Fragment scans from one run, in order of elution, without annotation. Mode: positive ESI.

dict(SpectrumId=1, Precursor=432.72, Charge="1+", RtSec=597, ions=[
    (125.22, 1),
    (135.25, 1),
    (136.20, 100),
    (137.20, 3),
    (164.26, 2),
    (279.51, 1),
    (414.70, 3),
    (432.73, 78)
])

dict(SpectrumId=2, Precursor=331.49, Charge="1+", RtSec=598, ions=[
    (149.21, 20),
    (173.54, 20),
    (173.55, 9),
    (229.36, 100),
    (230.36, 11),
    (255.40, 8),
    (257.38, 30),
    (271.41, 32),
    (299.44, 24),
    (303.47, 54),
    (331.50, 12),
    (331.52, 16),
    (331.54, 15),
    (331.57, 18)
])

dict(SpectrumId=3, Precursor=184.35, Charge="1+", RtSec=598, ions=[
    (67.63, 2),
    (71.16, 5),
    (85.04, 8),
    (86.18, 25),
    (117.09, 2),
    (118.10, 8),
    (119.09, 6),
    (142.12, 11),
    (144.12, 3),
    (146.85, 5),
    (150.36, 2),
    (173.54, 5),
    (178.49, 2),
    (184.35, 100)
])

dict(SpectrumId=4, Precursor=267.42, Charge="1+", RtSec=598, ions=[
    (69.14, 7),
    (95.14, 15),
    (103.14, 28),
    (107.19, 7),
    (109.17, 10),
    (123.17, 12),
    (165.29, 100),
    (173.54, 9),
    (179.25, 10),
    (193.28, 28),
    (226.42, 13),
    (249.40, 46),
    (253.39, 8),
    (267.42, 59)
])

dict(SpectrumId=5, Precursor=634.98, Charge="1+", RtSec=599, ions=[
    (83.17, 10),
    (121.22, 8),
    (173.54, 42),
    (245.47, 24),
    (263.50, 30),
    (264.50, 9),
    (281.53, 11),
    (337.61, 11),
    (355.64, 100),
    (356.64, 31),
    (581.88, 20),
    (582.88, 8),
    (599.90, 38),
    (600.91, 8)
])

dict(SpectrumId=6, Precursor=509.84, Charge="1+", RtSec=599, ions=[
    (97.16, 8),
    (121.22, 8),
    (123.24, 9),
    (130.33, 7),
    (135.25, 8),
    (173.54, 31),
    (219.43, 23),
    (237.46, 37),
    (238.46, 7),
    (311.57, 46),
    (312.57, 9),
    (329.59, 100),
    (330.60, 30),
    (366.05, 7)
])

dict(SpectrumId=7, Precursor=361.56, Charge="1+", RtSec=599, ions=[
    (81.15, 7),
    (93.16, 7),
    (95.18, 8),
    (109.21, 6),
    (129.15, 9),
    (137.23, 5),
    (139.94, 6),
    (173.54, 20),
    (186.28, 6),
    (233.97, 5),
    (284.75, 6),
    (301.42, 5),
    (330.11, 5),
    (361.56, 100)
])

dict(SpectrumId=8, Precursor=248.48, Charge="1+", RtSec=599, ions=[
    (69.37, 2),
    (85.04, 100),
    (103.07, 18),
    (121.10, 6),
    (126.11, 43),
    (144.14, 35),
    (145.15, 2),
    (146.85, 2),
    (161.29, 2),
    (167.18, 11),
    (173.54, 2),
    (231.29, 5),
    (248.45, 19),
    (248.48, 83)
])

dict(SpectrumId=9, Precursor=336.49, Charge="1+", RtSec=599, ions=[
    (95.18, 19),
    (101.16, 100),
    (129.18, 93),
    (131.19, 19),
    (147.21, 7),
    (173.54, 13),
    (177.30, 6),
    (205.33, 12),
    (213.32, 6),
    (223.35, 22),
    (241.34, 30),
    (259.37, 66),
    (319.45, 41),
    (336.55, 15)
])

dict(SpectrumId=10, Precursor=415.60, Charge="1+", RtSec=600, ions=[
    (80.91, 7),
    (106.35, 7),
    (113.57, 6),
    (123.20, 8),
    (171.24, 7),
    (173.54, 28),
    (173.83, 6),
    (353.26, 7),
    (379.56, 6),
    (379.58, 39),
    (415.57, 9),
    (415.60, 100),
    (415.62, 8),
    (415.65, 8)
])

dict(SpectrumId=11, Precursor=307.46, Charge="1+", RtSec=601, ions=[
    (93.16, 5),
    (95.18, 5),
    (105.17, 5),
    (123.20, 6),
    (173.54, 8),
    (173.55, 13),
    (221.12, 10),
    (244.16, 9),
    (271.44, 8),
    (275.47, 12),
    (289.47, 10),
    (307.46, 100),
    (307.49, 25),
    (307.53, 5)
])

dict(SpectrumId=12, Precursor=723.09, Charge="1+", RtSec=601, ions=[
    (121.22, 7),
    (135.25, 6),
    (173.54, 14),
    (173.55, 24),
    (217.41, 24),
    (235.44, 31),
    (236.45, 10),
    (309.55, 7),
    (327.58, 11),
    (345.56, 9),
    (363.59, 100),
    (364.60, 23),
    (381.62, 11),
    (723.15, 6)
])

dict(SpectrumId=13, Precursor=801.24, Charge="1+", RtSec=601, ions=[
    (173.54, 67),
    (173.55, 14),
    (195.45, 11),
    (227.35, 12),
    (245.38, 29),
    (283.43, 17),
    (301.46, 60),
    (302.47, 21),
    (313.58, 100),
    (314.59, 21),
    (539.82, 10),
    (539.93, 88),
    (540.93, 44),
    (767.17, 9)
])

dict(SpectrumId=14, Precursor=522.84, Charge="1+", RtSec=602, ions=[
    (71.16, 3),
    (81.15, 4),
    (95.18, 8),
    (109.21, 3),
    (127.24, 4),
    (135.25, 3),
    (141.23, 11),
    (153.28, 3),
    (233.42, 3),
    (251.45, 17),
    (252.45, 3),
    (325.56, 100),
    (326.56, 28),
    (343.59, 3)
])

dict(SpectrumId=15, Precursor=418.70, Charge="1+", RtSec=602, ions=[
    (85.19, 2),
    (111.15, 2),
    (113.21, 1),
    (122.22, 3),
    (129.18, 2),
    (136.20, 100),
    (137.20, 4),
    (150.28, 4),
    (155.26, 2),
    (173.55, 2),
    (201.31, 4),
    (401.61, 4),
    (418.70, 51),
    (418.75, 13)
])

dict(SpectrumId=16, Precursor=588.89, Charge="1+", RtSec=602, ions=[
    (83.17, 7),
    (95.18, 11),
    (173.54, 24),
    (235.44, 7),
    (271.50, 31),
    (272.50, 30),
    (311.57, 11),
    (327.58, 70),
    (328.58, 100),
    (329.59, 15),
    (409.62, 12),
    (543.79, 13),
    (554.82, 27),
    (555.82, 16)
])

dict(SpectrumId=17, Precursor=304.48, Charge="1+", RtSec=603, ions=[
    (69.10, 3),
    (81.15, 1),
    (113.17, 100),
    (114.18, 1),
    (164.23, 2),
    (173.54, 5),
    (209.09, 1),
    (255.41, 1),
    (286.54, 1),
    (304.40, 1),
    (304.46, 1),
    (304.53, 18),
    (304.56, 13),
    (304.58, 2)
])

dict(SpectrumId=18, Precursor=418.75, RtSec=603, ions=[
    (71.16, 3),
    (85.19, 3),
    (111.15, 2),
    (122.22, 12),
    (129.18, 3),
    (136.20, 100),
    (137.20, 4),
    (149.17, 2),
    (150.28, 7),
    (155.26, 2),
    (201.31, 7),
    (401.62, 3),
    (418.70, 51),
    (418.75, 37)
])

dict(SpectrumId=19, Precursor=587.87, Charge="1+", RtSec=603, ions=[
    (95.18, 5),
    (109.21, 6),
    (155.26, 6),
    (156.26, 3),
    (173.54, 6),
    (173.55, 6),
    (235.44, 5),
    (271.50, 34),
    (325.56, 8),
    (326.56, 9),
    (327.58, 100),
    (552.80, 9),
    (553.81, 29),
    (587.87, 3)
])

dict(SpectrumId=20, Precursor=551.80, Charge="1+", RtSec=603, ions=[
    (85.19, 12),
    (113.21, 12),
    (121.22, 7),
    (141.27, 25),
    (155.26, 100),
    (156.26, 7),
    (173.54, 28),
    (223.43, 41),
    (224.43, 9),
    (251.45, 23),
    (269.48, 9),
    (325.56, 28),
    (326.56, 10),
    (551.80, 49)
])

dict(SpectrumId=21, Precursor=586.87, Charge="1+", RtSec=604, ions=[
    (85.19, 7),
    (113.21, 9),
    (141.27, 11),
    (155.26, 52),
    (156.26, 6),
    (173.54, 15),
    (173.55, 16),
    (223.43, 26),
    (224.43, 6),
    (251.45, 23),
    (325.56, 100),
    (326.56, 30),
    (551.80, 58),
    (552.80, 27)
])

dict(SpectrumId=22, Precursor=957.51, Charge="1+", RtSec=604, ions=[
    (146.84, 14),
    (173.54, 23),
    (256.03, 12),
    (256.04, 13),
    (290.50, 26),
    (352.92, 16),
    (529.65, 17),
    (633.08, 74),
    (634.08, 100),
    (728.71, 14),
    (795.29, 25),
    (796.30, 30),
    (840.80, 14),
    (957.51, 44)
])

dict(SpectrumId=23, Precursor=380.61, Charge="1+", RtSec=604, ions=[
    (95.18, 6),
    (101.35, 6),
    (109.21, 9),
    (169.29, 31),
    (173.54, 8),
    (173.55, 7),
    (184.10, 5),
    (195.32, 9),
    (212.33, 53),
    (223.31, 5),
    (251.34, 5),
    (299.72, 5),
    (380.59, 9),
    (380.61, 100)
])

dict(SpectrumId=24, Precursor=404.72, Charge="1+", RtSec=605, ions=[
    (71.16, 5),
    (93.16, 4),
    (95.18, 4),
    (99.18, 4),
    (108.19, 21),
    (109.21, 6),
    (113.17, 5),
    (122.22, 39),
    (125.22, 4),
    (173.54, 20),
    (333.54, 4),
    (363.57, 4),
    (369.60, 4),
    (404.72, 100)
])

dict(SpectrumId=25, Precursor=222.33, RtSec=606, ions=[
    (58.12, 14),
    (91.14, 9),
    (107.19, 7),
    (112.08, 9),
    (119.17, 15),
    (121.22, 5),
    (135.18, 10),
    (135.25, 11),
    (140.10, 4),
    (163.20, 8),
    (163.27, 9),
    (178.30, 12),
    (181.30, 100),
    (222.33, 34)
])

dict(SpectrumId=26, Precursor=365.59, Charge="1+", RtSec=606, ions=[
    (93.85, 6),
    (99.14, 8),
    (109.17, 7),
    (128.12, 7),
    (135.88, 7),
    (146.85, 9),
    (146.86, 8),
    (173.54, 10),
    (202.00, 6),
    (347.66, 9),
    (347.97, 8),
    (365.55, 25),
    (365.59, 100),
    (365.68, 9)
])

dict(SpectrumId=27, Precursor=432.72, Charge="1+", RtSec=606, ions=[
    (83.17, 1),
    (95.18, 1),
    (111.19, 1),
    (121.22, 1),
    (123.24, 1),
    (135.25, 1),
    (136.20, 100),
    (137.20, 3),
    (164.26, 7),
    (173.54, 2),
    (414.70, 2),
    (432.67, 1),
    (432.73, 73),
    (432.78, 1)
])

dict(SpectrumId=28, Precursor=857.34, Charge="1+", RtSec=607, ions=[
    (173.54, 18),
    (173.54, 100),
    (189.30, 13),
    (227.35, 25),
    (245.38, 54),
    (246.39, 15),
    (307.68, 11),
    (309.55, 35),
    (479.81, 30),
    (480.56, 11),
    (480.82, 29),
    (655.90, 10),
    (709.75, 10),
    (830.83, 14)
])

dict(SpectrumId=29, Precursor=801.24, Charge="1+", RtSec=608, ions=[
    (163.27, 9),
    (173.54, 70),
    (173.55, 30),
    (191.30, 10),
    (227.35, 15),
    (245.38, 27),
    (283.43, 26),
    (301.46, 47),
    (313.58, 100),
    (314.59, 26),
    (518.38, 9),
    (539.82, 13),
    (539.93, 78),
    (540.93, 52)
])

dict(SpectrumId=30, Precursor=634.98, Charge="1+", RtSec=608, ions=[
    (95.18, 10),
    (97.20, 6),
    (173.54, 29),
    (245.47, 12),
    (263.50, 13),
    (281.53, 9),
    (299.55, 15),
    (355.64, 100),
    (356.64, 25),
    (373.67, 23),
    (581.88, 18),
    (582.88, 7),
    (599.90, 47),
    (600.91, 22)
])

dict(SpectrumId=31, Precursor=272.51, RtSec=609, ions=[
    (57.13, 2),
    (58.12, 24),
    (59.13, 4),
    (62.12, 2),
    (69.10, 2),
    (133.22, 2),
    (146.85, 2),
    (146.86, 2),
    (173.54, 2),
    (230.48, 12),
    (231.48, 74),
    (237.42, 3),
    (254.50, 4),
    (272.51, 100)
])

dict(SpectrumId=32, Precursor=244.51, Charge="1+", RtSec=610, ions=[
    (57.13, 10),
    (62.12, 11),
    (71.16, 3),
    (73.39, 3),
    (75.71, 3),
    (80.52, 3),
    (114.20, 4),
    (161.07, 3),
    (173.54, 11),
    (173.55, 8),
    (226.48, 7),
    (244.38, 3),
    (244.45, 3),
    (244.51, 100)
])

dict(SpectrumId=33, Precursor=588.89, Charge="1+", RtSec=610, ions=[
    (95.18, 4),
    (97.20, 6),
    (109.21, 4),
    (173.54, 4),
    (173.55, 5),
    (217.41, 5),
    (235.44, 5),
    (271.50, 35),
    (272.50, 6),
    (327.58, 100),
    (328.58, 23),
    (543.79, 6),
    (553.82, 29),
    (554.82, 12)
])

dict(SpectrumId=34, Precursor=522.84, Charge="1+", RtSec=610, ions=[
    (85.19, 2),
    (95.18, 2),
    (109.21, 2),
    (113.21, 5),
    (125.22, 2),
    (141.27, 8),
    (155.26, 25),
    (173.54, 5),
    (223.43, 13),
    (224.43, 2),
    (251.45, 10),
    (325.56, 100),
    (326.56, 29),
    (343.59, 6)
])

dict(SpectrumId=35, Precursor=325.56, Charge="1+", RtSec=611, ions=[
    (81.15, 43),
    (85.19, 31),
    (95.18, 38),
    (109.21, 35),
    (113.21, 21),
    (121.22, 29),
    (123.24, 27),
    (125.22, 30),
    (141.27, 61),
    (155.26, 100),
    (223.43, 61),
    (251.45, 21),
    (284.58, 32),
    (325.56, 64)
])

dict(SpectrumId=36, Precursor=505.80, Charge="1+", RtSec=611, ions=[
    (85.19, 6),
    (95.18, 8),
    (109.21, 7),
    (121.22, 7),
    (125.22, 10),
    (141.27, 5),
    (155.26, 34),
    (173.54, 11),
    (173.55, 23),
    (223.43, 18),
    (251.45, 16),
    (325.56, 100),
    (326.56, 30),
    (505.86, 6)
])

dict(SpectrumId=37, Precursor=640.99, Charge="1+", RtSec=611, ions=[
    (125.22, 14),
    (171.27, 10),
    (173.54, 12),
    (173.55, 19),
    (173.56, 7),
    (185.30, 9),
    (203.33, 18),
    (227.35, 24),
    (259.41, 100),
    (260.41, 15),
    (299.10, 6),
    (429.67, 6),
    (443.70, 41),
    (444.71, 8)
])

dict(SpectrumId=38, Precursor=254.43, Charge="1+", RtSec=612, ions=[
    (69.14, 3),
    (85.04, 13),
    (87.13, 3),
    (126.11, 5),
    (144.14, 7),
    (166.32, 17),
    (167.18, 4),
    (173.54, 17),
    (173.55, 5),
    (194.35, 100),
    (198.28, 43),
    (208.38, 4),
    (254.40, 21),
    (254.43, 13)
])

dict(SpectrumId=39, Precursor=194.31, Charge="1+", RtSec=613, ions=[
    (58.12, 24),
    (71.01, 6),
    (89.04, 5),
    (102.12, 5),
    (107.16, 16),
    (112.08, 14),
    (112.10, 9),
    (130.15, 27),
    (135.18, 100),
    (149.21, 9),
    (153.18, 5),
    (173.54, 6),
    (194.31, 97),
    (194.35, 5)
])

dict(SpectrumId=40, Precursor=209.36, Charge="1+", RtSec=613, ions=[
    (85.04, 100),
    (93.16, 14),
    (103.07, 15),
    (107.19, 21),
    (109.21, 19),
    (121.22, 22),
    (126.11, 29),
    (135.21, 11),
    (144.14, 20),
    (149.28, 48),
    (167.18, 13),
    (173.30, 18),
    (191.33, 37),
    (209.36, 12)
])

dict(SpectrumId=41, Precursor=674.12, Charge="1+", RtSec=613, ions=[
    (107.19, 2),
    (125.22, 2),
    (137.18, 56),
    (173.54, 13),
    (173.55, 3),
    (251.45, 5),
    (387.62, 31),
    (388.63, 6),
    (405.65, 26),
    (406.65, 4),
    (539.46, 2),
    (613.96, 2),
    (657.98, 2),
    (674.12, 100)
])

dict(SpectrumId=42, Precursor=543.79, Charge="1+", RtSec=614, ions=[
    (74.64, 6),
    (80.51, 7),
    (87.50, 6),
    (100.18, 6),
    (100.81, 6),
    (107.31, 7),
    (130.13, 7),
    (173.30, 6),
    (173.54, 49),
    (175.94, 6),
    (189.30, 8),
    (197.09, 6),
    (543.80, 100),
    (543.92, 7)
])

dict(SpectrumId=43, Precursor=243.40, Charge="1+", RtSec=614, ions=[
    (67.12, 10),
    (81.15, 27),
    (91.14, 9),
    (105.17, 13),
    (119.20, 15),
    (121.22, 10),
    (123.24, 16),
    (133.23, 8),
    (147.26, 64),
    (157.26, 17),
    (165.29, 30),
    (175.29, 22),
    (193.31, 16),
    (229.37, 100)
])

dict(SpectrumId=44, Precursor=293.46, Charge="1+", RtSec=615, ions=[
    (81.15, 52),
    (93.16, 15),
    (95.18, 15),
    (99.14, 47),
    (109.17, 73),
    (123.20, 42),
    (137.23, 32),
    (151.26, 18),
    (155.26, 16),
    (165.25, 44),
    (183.28, 100),
    (211.31, 22),
    (229.33, 33),
    (293.46, 21)
])

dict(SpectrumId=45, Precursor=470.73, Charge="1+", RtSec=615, ions=[
    (173.54, 5),
    (257.38, 40),
    (258.39, 5),
    (285.41, 38),
    (286.41, 6),
    (317.46, 73),
    (318.47, 11),
    (393.61, 5),
    (408.62, 51),
    (409.63, 10),
    (421.63, 9),
    (425.67, 13),
    (453.69, 18),
    (470.73, 100)
])

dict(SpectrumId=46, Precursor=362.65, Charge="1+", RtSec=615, ions=[
    (67.12, 35),
    (71.16, 15),
    (81.15, 19),
    (99.18, 17),
    (109.21, 60),
    (125.22, 36),
    (155.26, 100),
    (173.29, 93),
    (187.32, 96),
    (195.33, 19),
    (203.33, 38),
    (277.49, 61),
    (309.55, 31),
    (362.66, 18)
])

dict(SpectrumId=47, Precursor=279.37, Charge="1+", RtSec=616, ions=[
    (68.10, 1),
    (109.21, 1),
    (149.17, 2),
    (173.55, 2),
    (180.19, 1),
    (201.25, 10),
    (219.27, 32),
    (220.28, 1),
    (271.12, 1),
    (279.37, 100),
    (279.51, 1),
    (279.56, 5)
])

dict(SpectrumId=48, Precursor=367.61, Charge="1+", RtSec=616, ions=[
    (95.14, 2),
    (117.21, 1),
    (153.22, 3),
    (173.54, 3),
    (233.27, 3),
    (251.30, 100),
    (252.30, 12),
    (291.37, 1),
    (292.36, 4),
    (327.40, 3),
    (367.61, 29)
])

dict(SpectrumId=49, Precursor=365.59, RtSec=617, ions=[
    (95.18, 5),
    (99.14, 5),
    (135.21, 4),
    (173.54, 18),
    (173.55, 7),
    (179.28, 5),
    (191.30, 5),
    (303.34, 4),
    (335.80, 4),
    (347.65, 8),
    (365.52, 6),
    (365.56, 14),
    (365.59, 100),
    (365.62, 8)
])

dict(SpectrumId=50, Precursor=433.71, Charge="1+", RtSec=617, ions=[
    (71.16, 3),
    (95.18, 4),
    (136.25, 3),
    (137.18, 100),
    (138.19, 4),
    (146.85, 3),
    (146.86, 3),
    (173.55, 3),
    (251.38, 5),
    (415.68, 8),
    (433.65, 8),
    (433.68, 14),
    (433.71, 25),
    (433.78, 10)
])

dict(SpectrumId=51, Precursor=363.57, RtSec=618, ions=[
    (109.21, 9),
    (125.22, 9),
    (133.23, 9),
    (155.26, 11),
    (173.29, 8),
    (173.54, 18),
    (174.29, 7),
    (187.32, 6),
    (188.32, 10),
    (278.50, 11),
    (310.55, 11),
    (363.54, 7),
    (363.57, 100),
    (363.66, 21)
])

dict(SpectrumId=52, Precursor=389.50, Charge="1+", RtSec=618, ions=[
    (81.15, 3),
    (149.17, 3),
    (173.54, 13),
    (273.30, 54),
    (274.30, 6),
    (307.35, 4),
    (308.36, 3),
    (338.46, 3),
    (389.45, 3),
    (389.50, 100),
    (389.58, 10),
    (389.61, 19),
    (389.64, 5),
    (389.71, 4)
])

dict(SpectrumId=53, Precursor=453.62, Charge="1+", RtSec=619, ions=[
    (152.20, 2),
    (173.55, 15),
    (195.26, 24),
    (248.50, 3),
    (281.38, 59),
    (282.38, 7),
    (367.50, 32),
    (368.51, 4),
    (453.62, 100),
    (453.65, 2),
    (453.70, 6),
    (453.73, 5),
    (453.77, 2),
    (453.81, 3)
])

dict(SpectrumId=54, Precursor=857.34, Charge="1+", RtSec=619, ions=[
    (125.22, 10),
    (173.54, 26),
    (189.30, 19),
    (217.41, 5),
    (227.35, 58),
    (228.36, 10),
    (235.44, 13),
    (245.38, 100),
    (246.39, 19),
    (309.55, 81),
    (310.55, 25),
    (479.81, 67),
    (480.82, 48),
    (498.84, 5)
])

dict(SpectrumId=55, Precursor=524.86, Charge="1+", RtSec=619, ions=[
    (83.17, 2),
    (97.20, 4),
    (109.21, 3),
    (111.23, 3),
    (123.24, 2),
    (173.54, 6),
    (217.41, 4),
    (235.44, 3),
    (253.47, 4),
    (271.50, 26),
    (272.50, 5),
    (327.58, 100),
    (328.58, 29),
    (345.61, 3)
])

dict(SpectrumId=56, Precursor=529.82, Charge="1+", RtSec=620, ions=[
    (89.15, 2),
    (105.08, 1),
    (133.22, 2),
    (163.87, 1),
    (164.23, 7),
    (173.54, 12),
    (222.30, 2),
    (286.14, 1),
    (367.61, 2),
    (468.74, 1),
    (529.82, 100),
    (529.87, 1)
])

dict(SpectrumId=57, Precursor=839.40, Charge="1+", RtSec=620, ions=[
    (173.52, 7),
    (173.53, 7),
    (173.54, 54),
    (173.55, 12),
    (313.58, 100),
    (314.59, 30),
    (339.63, 72),
    (340.63, 26),
    (363.06, 7),
    (497.86, 9),
    (539.82, 20),
    (578.09, 42),
    (579.10, 60),
    (662.92, 8)
])

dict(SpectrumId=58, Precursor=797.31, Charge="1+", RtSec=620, ions=[
    (173.55, 8),
    (290.50, 16),
    (308.53, 13),
    (309.55, 15),
    (382.64, 11),
    (600.29, 4),
    (617.07, 100),
    (618.07, 60),
    (635.10, 6),
    (779.28, 64),
    (780.29, 38),
    (780.50, 4),
    (781.80, 4),
    (797.31, 79)
])

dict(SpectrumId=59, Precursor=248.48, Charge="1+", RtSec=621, ions=[
    (85.04, 100),
    (103.07, 16),
    (109.17, 3),
    (121.10, 5),
    (126.11, 41),
    (144.14, 34),
    (167.18, 10),
    (168.13, 3),
    (173.53, 4),
    (173.54, 14),
    (173.55, 4),
    (190.31, 4),
    (209.15, 3),
    (209.36, 7)
])

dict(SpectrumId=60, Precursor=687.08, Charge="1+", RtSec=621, ions=[
    (81.15, 4),
    (95.18, 5),
    (137.18, 5),
    (146.85, 4),
    (146.85, 3),
    (146.86, 3),
    (173.54, 6),
    (207.42, 3),
    (235.44, 5),
    (309.55, 4),
    (313.58, 3),
    (327.58, 100),
    (328.58, 21),
    (497.88, 13)
])

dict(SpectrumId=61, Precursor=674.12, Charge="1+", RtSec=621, ions=[
    (85.19, 3),
    (103.95, 2),
    (125.22, 4),
    (137.18, 70),
    (138.19, 3),
    (173.54, 5),
    (173.55, 4),
    (387.62, 21),
    (388.63, 4),
    (405.65, 32),
    (406.66, 5),
    (644.46, 2),
    (674.07, 3),
    (674.12, 100)
])

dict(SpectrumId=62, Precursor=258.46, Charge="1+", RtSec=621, ions=[
    (55.11, 8),
    (69.14, 8),
    (81.15, 14),
    (83.17, 13),
    (95.18, 11),
    (97.16, 7),
    (107.19, 13),
    (163.31, 25),
    (173.30, 8),
    (180.35, 25),
    (181.34, 9),
    (198.38, 8),
    (208.38, 10),
    (226.40, 100)
])

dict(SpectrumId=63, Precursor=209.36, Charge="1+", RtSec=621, ions=[
    (57.13, 6),
    (85.04, 51),
    (86.05, 6),
    (103.07, 9),
    (109.21, 8),
    (126.11, 14),
    (144.14, 9),
    (145.14, 4),
    (167.18, 7),
    (173.54, 11),
    (173.55, 4),
    (193.31, 8),
    (194.32, 4),
    (209.36, 100)
])

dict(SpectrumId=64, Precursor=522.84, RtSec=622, ions=[
    (95.18, 4),
    (109.21, 5),
    (121.22, 5),
    (135.25, 5),
    (139.25, 6),
    (173.54, 8),
    (205.40, 15),
    (206.40, 3),
    (215.39, 4),
    (233.42, 5),
    (251.45, 6),
    (325.56, 100),
    (326.56, 27),
    (343.59, 6)
])

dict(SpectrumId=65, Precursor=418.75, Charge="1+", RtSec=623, ions=[
    (71.16, 6),
    (109.21, 4),
    (111.15, 5),
    (122.22, 30),
    (125.22, 5),
    (129.18, 6),
    (136.25, 35),
    (137.18, 49),
    (149.17, 6),
    (173.54, 8),
    (201.31, 13),
    (401.61, 7),
    (418.71, 3),
    (418.75, 100)
])

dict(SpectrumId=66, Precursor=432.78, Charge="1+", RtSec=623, ions=[
    (97.20, 3),
    (109.21, 2),
    (125.22, 4),
    (136.20, 2),
    (136.25, 48),
    (137.18, 8),
    (137.25, 3),
    (150.23, 2),
    (164.31, 4),
    (173.54, 4),
    (189.30, 2),
    (415.68, 2),
    (432.74, 4),
    (432.78, 100)
])

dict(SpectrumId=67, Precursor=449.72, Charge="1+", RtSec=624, ions=[
    (95.18, 3),
    (109.21, 3),
    (125.22, 2),
    (153.19, 100),
    (154.20, 4),
    (173.54, 7),
    (261.48, 3),
    (279.51, 14),
    (280.51, 2),
    (297.54, 3),
    (431.69, 26),
    (432.70, 5),
    (449.70, 2),
    (449.72, 27)
])

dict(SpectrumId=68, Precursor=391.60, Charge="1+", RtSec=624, ions=[
    (71.16, 13),
    (97.20, 3),
    (123.20, 4),
    (125.22, 4),
    (149.17, 100),
    (150.18, 4),
    (153.24, 27),
    (167.20, 10),
    (173.54, 15),
    (179.28, 6),
    (195.29, 100),
    (196.30, 9),
    (391.60, 9),
    (391.63, 27)
])

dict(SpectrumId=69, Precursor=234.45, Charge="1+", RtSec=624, ions=[
    (68.25, 3),
    (108.07, 13),
    (109.07, 2),
    (146.84, 3),
    (146.85, 4),
    (152.10, 10),
    (173.54, 3),
    (173.55, 4),
    (208.21, 2),
    (226.20, 2),
    (231.68, 3),
    (234.38, 9),
    (234.42, 45),
    (234.45, 100)
])

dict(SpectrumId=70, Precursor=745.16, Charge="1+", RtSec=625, ions=[
    (125.22, 21),
    (171.27, 16),
    (173.54, 49),
    (173.55, 11),
    (189.30, 33),
    (227.35, 96),
    (228.36, 13),
    (245.38, 86),
    (246.39, 18),
    (313.59, 100),
    (314.59, 21),
    (453.59, 16),
    (483.85, 87),
    (484.85, 31)
])

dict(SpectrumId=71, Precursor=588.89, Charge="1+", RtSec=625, ions=[
    (95.18, 3),
    (97.20, 5),
    (99.18, 4),
    (109.21, 3),
    (173.54, 18),
    (217.41, 7),
    (225.44, 3),
    (235.44, 4),
    (271.50, 33),
    (272.50, 8),
    (327.58, 100),
    (328.58, 26),
    (553.82, 37),
    (554.82, 18)
])

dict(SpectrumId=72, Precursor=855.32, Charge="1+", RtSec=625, ions=[
    (95.18, 6),
    (141.23, 13),
    (171.27, 6),
    (173.54, 19),
    (173.55, 18),
    (227.35, 19),
    (228.36, 10),
    (245.38, 22),
    (251.45, 21),
    (325.56, 31),
    (326.56, 13),
    (495.82, 100),
    (496.83, 64),
    (513.85, 7)
])

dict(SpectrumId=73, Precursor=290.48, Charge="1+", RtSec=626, ions=[
    (109.21, 7),
    (111.15, 26),
    (111.19, 6),
    (135.25, 8),
    (145.25, 5),
    (153.28, 19),
    (163.27, 28),
    (173.27, 6),
    (181.30, 39),
    (191.30, 49),
    (209.32, 23),
    (227.35, 100),
    (241.38, 54),
    (290.54, 22)
])

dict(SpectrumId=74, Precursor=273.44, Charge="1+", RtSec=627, ions=[
    (67.12, 18),
    (83.13, 19),
    (111.15, 83),
    (111.19, 23),
    (119.20, 24),
    (135.25, 28),
    (145.24, 23),
    (153.28, 47),
    (163.27, 72),
    (181.30, 95),
    (191.30, 97),
    (209.32, 73),
    (227.35, 100),
    (273.46, 23)
])

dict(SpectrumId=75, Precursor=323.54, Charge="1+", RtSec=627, ions=[
    (81.15, 7),
    (119.20, 19),
    (133.23, 12),
    (161.26, 15),
    (173.30, 8),
    (173.55, 6),
    (183.30, 7),
    (245.43, 13),
    (255.43, 7),
    (263.46, 6),
    (273.46, 100),
    (274.46, 11),
    (291.48, 22),
    (305.51, 8)
])

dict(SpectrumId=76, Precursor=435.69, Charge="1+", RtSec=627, ions=[
    (95.18, 3),
    (109.21, 3),
    (125.22, 5),
    (153.19, 100),
    (154.18, 3),
    (154.20, 4),
    (173.53, 3),
    (173.55, 9),
    (195.30, 4),
    (251.45, 12),
    (403.63, 20),
    (404.64, 3),
    (435.67, 3),
    (435.69, 31)
])

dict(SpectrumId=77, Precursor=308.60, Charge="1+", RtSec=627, ions=[
    (59.11, 11),
    (81.15, 4),
    (85.15, 8),
    (95.18, 5),
    (98.19, 3),
    (109.21, 3),
    (173.54, 4),
    (173.55, 13),
    (208.41, 3),
    (221.12, 3),
    (244.16, 3),
    (291.48, 4),
    (308.50, 6),
    (308.60, 100)
])

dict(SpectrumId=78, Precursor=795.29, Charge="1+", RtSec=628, ions=[
    (155.26, 5),
    (173.54, 11),
    (173.55, 12),
    (290.50, 18),
    (291.50, 5),
    (308.53, 3),
    (325.56, 3),
    (364.61, 4),
    (382.64, 8),
    (575.30, 4),
    (633.02, 4),
    (633.08, 100),
    (634.08, 59),
    (795.29, 88)
])

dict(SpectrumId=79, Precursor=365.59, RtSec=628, ions=[
    (95.18, 4),
    (109.21, 5),
    (115.19, 4),
    (146.85, 5),
    (146.86, 4),
    (161.26, 3),
    (173.54, 4),
    (251.30, 5),
    (251.45, 5),
    (273.45, 4),
    (347.65, 4),
    (365.56, 12),
    (365.59, 100),
    (365.68, 16)
])

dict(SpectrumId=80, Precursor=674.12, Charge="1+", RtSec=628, ions=[
    (101.16, 5),
    (137.18, 73),
    (170.12, 5),
    (173.53, 6),
    (173.54, 24),
    (173.55, 9),
    (176.64, 5),
    (177.83, 5),
    (234.05, 5),
    (251.45, 5),
    (387.62, 12),
    (405.65, 33),
    (406.66, 5),
    (674.12, 100)
])

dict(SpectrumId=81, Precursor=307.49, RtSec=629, ions=[
    (59.11, 19),
    (67.12, 6),
    (81.15, 9),
    (93.16, 6),
    (95.18, 6),
    (123.20, 7),
    (173.54, 8),
    (203.10, 9),
    (221.12, 16),
    (261.44, 12),
    (275.47, 17),
    (289.47, 20),
    (307.49, 100),
    (307.53, 15)
])

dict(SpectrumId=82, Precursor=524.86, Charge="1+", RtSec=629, ions=[
    (81.15, 3),
    (83.17, 2),
    (95.18, 4),
    (97.20, 3),
    (99.18, 3),
    (109.21, 2),
    (173.55, 8),
    (217.41, 5),
    (235.44, 3),
    (271.50, 21),
    (272.50, 4),
    (327.58, 100),
    (328.58, 25),
    (345.61, 4)
])

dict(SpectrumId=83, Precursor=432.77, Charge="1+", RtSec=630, ions=[
    (83.17, 4),
    (109.21, 4),
    (135.25, 3),
    (136.20, 40),
    (136.25, 42),
    (137.18, 45),
    (137.25, 4),
    (150.28, 3),
    (173.54, 7),
    (173.55, 20),
    (415.68, 30),
    (432.73, 30),
    (432.78, 100),
    (432.81, 4)
])

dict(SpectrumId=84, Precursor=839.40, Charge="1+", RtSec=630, ions=[
    (95.18, 9),
    (135.25, 8),
    (173.54, 11),
    (239.47, 11),
    (313.58, 100),
    (314.59, 28),
    (339.63, 76),
    (340.63, 34),
    (539.82, 14),
    (540.83, 7),
    (565.87, 7),
    (578.09, 60),
    (579.10, 58),
    (781.58, 7)
])

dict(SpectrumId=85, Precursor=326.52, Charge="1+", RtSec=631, ions=[
    (59.11, 6),
    (69.14, 3),
    (81.15, 4),
    (109.21, 4),
    (123.24, 4),
    (173.54, 7),
    (178.34, 9),
    (206.36, 100),
    (207.36, 6),
    (234.38, 23),
    (266.44, 60),
    (267.44, 6),
    (294.46, 5),
    (326.52, 13)
])

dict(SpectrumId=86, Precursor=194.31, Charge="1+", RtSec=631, ions=[
    (58.12, 27),
    (71.01, 7),
    (71.03, 7),
    (102.12, 9),
    (107.16, 14),
    (112.08, 12),
    (122.59, 4),
    (130.15, 17),
    (135.18, 100),
    (149.21, 9),
    (153.18, 6),
    (173.54, 5),
    (173.54, 13),
    (194.31, 97)
])

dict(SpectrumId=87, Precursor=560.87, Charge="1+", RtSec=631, ions=[
    (81.15, 7),
    (95.18, 11),
    (173.54, 12),
    (217.41, 43),
    (218.41, 10),
    (235.44, 60),
    (236.44, 12),
    (309.55, 16),
    (327.58, 24),
    (328.58, 8),
    (345.56, 20),
    (363.59, 100),
    (364.59, 32),
    (381.62, 8)
])

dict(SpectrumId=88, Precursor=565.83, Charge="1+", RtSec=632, ions=[
    (87.13, 4),
    (155.22, 15),
    (173.25, 4),
    (173.54, 8),
    (259.37, 5),
    (291.43, 4),
    (345.50, 5),
    (367.61, 3),
    (369.63, 3),
    (377.55, 4),
    (463.68, 4),
    (529.82, 100),
    (530.83, 37),
    (565.84, 48)
])

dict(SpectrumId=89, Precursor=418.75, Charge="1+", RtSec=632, ions=[
    (109.21, 15),
    (111.15, 14),
    (129.18, 22),
    (136.25, 45),
    (137.18, 78),
    (149.17, 14),
    (173.54, 21),
    (183.28, 14),
    (201.31, 37),
    (229.37, 15),
    (383.62, 21),
    (387.62, 29),
    (401.61, 22),
    (418.75, 100)
])

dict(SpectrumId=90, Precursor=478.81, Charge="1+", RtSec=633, ions=[
    (95.18, 5),
    (102.16, 4),
    (141.16, 4),
    (266.55, 7),
    (284.58, 45),
    (285.58, 8),
    (302.60, 33),
    (303.61, 6),
    (326.63, 10),
    (344.66, 7),
    (367.67, 9),
    (442.76, 5),
    (460.78, 16),
    (478.81, 100)
])

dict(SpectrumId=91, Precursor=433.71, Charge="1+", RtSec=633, ions=[
    (95.18, 2),
    (125.22, 2),
    (136.20, 5),
    (136.25, 8),
    (137.18, 100),
    (137.25, 3),
    (138.19, 4),
    (173.54, 5),
    (279.51, 2),
    (415.68, 14),
    (433.65, 3),
    (433.68, 5),
    (433.71, 39),
    (433.78, 16)
])

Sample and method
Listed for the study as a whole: Synechococcus, environmental samples
Mass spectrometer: Orbitrap ID-X
Extract: PPL solid-phase extraction
Material: algal extract
Method: Orbitrap ID-X, positive mode, MS2
Project: DOM Interlab-LCMS 2021 - lab13
Tags: DOM, Interlab study
Accession: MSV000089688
